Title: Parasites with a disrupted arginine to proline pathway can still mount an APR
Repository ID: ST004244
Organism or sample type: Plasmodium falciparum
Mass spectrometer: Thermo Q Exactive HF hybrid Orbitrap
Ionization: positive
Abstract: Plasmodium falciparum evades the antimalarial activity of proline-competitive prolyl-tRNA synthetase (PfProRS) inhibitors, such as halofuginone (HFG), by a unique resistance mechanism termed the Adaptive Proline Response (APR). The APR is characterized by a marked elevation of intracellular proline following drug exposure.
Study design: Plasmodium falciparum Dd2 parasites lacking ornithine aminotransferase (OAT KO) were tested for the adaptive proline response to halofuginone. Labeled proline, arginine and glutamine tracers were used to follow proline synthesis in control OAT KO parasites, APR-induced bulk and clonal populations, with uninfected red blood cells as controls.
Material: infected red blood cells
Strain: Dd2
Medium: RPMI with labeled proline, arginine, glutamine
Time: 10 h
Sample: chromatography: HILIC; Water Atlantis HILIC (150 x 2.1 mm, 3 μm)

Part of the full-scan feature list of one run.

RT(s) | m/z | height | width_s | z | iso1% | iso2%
152 | 681.648 | 1.4e6 | 2 | 1 | 51 | 11
152 | 102.128 | 1.3e6 | 3 | - | - | -
152 | 333.144 | 9.1e5 | 6 | 1 | 17 | -
152 | 193.159 | 5.9e5 | 2 | 1 | 15 | -
152 | 211.169 | 5.8e5 | 2 | 1 | 12 | -
152 | 226.180 | 4.3e6 | 2 | 1 | 13 | -
152 | 244.190 | 3.8e6 | 2 | 1 | 13 | -
152 | 438.378 | 5.1e5 | 2 | 1 | 22 | -
152 | 369.078 | 4.3e5 | 2 | 1 | 19 | -
153 | 207.159 | 4.1e6 | 3 | 1 | 10 | 5
153 | 224.185 | 6.0e5 | 3 | 1 | 13 | -
153 | 158.027 | 1.3e6 | 11 | - | - | -
153 | 200.164 | 5.7e5 | 3 | 1 | 11 | -
154 | 279.093 | 1.2e6 | 3 | 1 | 22 | -
154 | 212.164 | 6.7e5 | 3 | 1 | 13 | -
154 | 230.175 | 4.5e5 | 3 | 1 | 12 | -
154 | 100.075 | 4.1e6 | 1 | - | - | -
154 | 102.128 | 1.3e6 | 6 | - | - | -
155 | 100.075 | 4.3e6 | 2 | - | - | -
157 | 250.987 | 3.7e6 | 15 | - | - | -
159 | 102.091 | 4.9e5 | 7 | 1 | 6 | -
159 | 363.219 | 4.6e5 | 14 | - | - | -
159 | 172.133 | 1.6e6 | 9 | 1 | 10 | -
159 | 155.106 | 4.1e5 | 10 | - | - | -
161 | 125.090 | 1.6e6 | 1 | - | - | -
161 | 74.096 | 6.2e5 | 3 | - | - | -
161 | 250.987 | 4.3e6 | 16 | - | - | -
161 | 265.003 | 1.5e6 | 8 | - | - | -
161 | 361.139 | 1.4e6 | 14 | 1 | 21 | -
161 | 195.088 | 1.4e6 | 3 | - | - | -
161 | 102.128 | 1.1e6 | 5 | - | - | -
161 | 397.382 | 4.1e5 | 6 | 1 | 30 | -
162 | 125.091 | 1.4e6 | 1 | - | - | -
162 | 100.076 | 3.3e6 | 1 | - | - | -
163 | 100.076 | 4.1e6 | 3 | - | - | -
164 | 195.088 | 1.3e6 | 4 | - | - | -
164 | 170.117 | 7.9e5 | 3 | - | - | -
165 | 158.027 | 1.1e6 | 1 | - | - | -
166 | 100.076 | 3.9e6 | 6 | - | - | -
166 | 158.027 | 1.3e6 | 4 | - | - | -
